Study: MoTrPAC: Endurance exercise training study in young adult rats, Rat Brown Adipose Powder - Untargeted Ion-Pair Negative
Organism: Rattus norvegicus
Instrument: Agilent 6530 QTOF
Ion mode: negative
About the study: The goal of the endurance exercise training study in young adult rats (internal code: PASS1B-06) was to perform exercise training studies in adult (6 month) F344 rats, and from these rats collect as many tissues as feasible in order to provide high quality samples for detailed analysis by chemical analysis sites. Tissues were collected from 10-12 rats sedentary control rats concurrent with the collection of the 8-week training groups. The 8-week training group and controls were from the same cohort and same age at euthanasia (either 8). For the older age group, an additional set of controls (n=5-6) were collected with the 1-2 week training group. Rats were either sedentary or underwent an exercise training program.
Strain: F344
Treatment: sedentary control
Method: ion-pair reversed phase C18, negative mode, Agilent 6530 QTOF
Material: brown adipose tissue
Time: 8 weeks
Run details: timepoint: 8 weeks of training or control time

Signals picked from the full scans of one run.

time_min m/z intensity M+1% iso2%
0.33 119.036 4.2e3 - -
0.33 368.920 3.7e3 - -
0.35 412.937 3.0e3 - -
0.43 650.926 2.6e3 - -
0.48 618.923 2.6e3 - -
0.50 370.916 3.2e3 - -
0.50 638.960 2.9e3 - -
0.58 1062.020 1.0e4 - -
0.58 1155.978 8.4e3 - -
0.58 119.036 5.6e3 - -
0.58 1051.946 4.5e3 - -
0.60 574.951 3.9e3 32 -
0.63 616.925 3.5e3 - -
0.68 412.934 2.6e3 - -
0.76 528.901 2.7e3 - -
0.78 574.955 3.1e3 - -
0.81 558.958 3.3e3 - -
0.83 410.939 2.6e3 - -
0.89 616.931 3.3e3 - -
0.91 552.892 2.9e3 - -
0.96 116.929 1.3e4 - -
0.99 602.992 8.4e3 - -
1.01 966.967 7.7e3 - -
1.01 1048.967 5.8e3 - -
1.04 667.025 1.4e4 - -
1.06 1116.968 9.9e3 - -
1.06 937.982 6.2e3 - -
1.06 788.940 5.3e3 - -
1.08 952.955 1.3e4 - -
1.08 870.947 1.1e4 - -
1.08 1050.942 9.2e3 - -
1.08 968.939 5.3e3 - -
1.08 692.956 4.9e3 - -
1.08 1038.969 4.7e3 - -
1.08 1150.924 4.3e3 - -
1.08 1054.947 3.8e3 - -
1.08 1125.984 3.1e3 - -
1.09 1195.948 6.1e3 - -
1.09 520.986 5.1e3 - -
1.09 482.017 4.9e3 - -
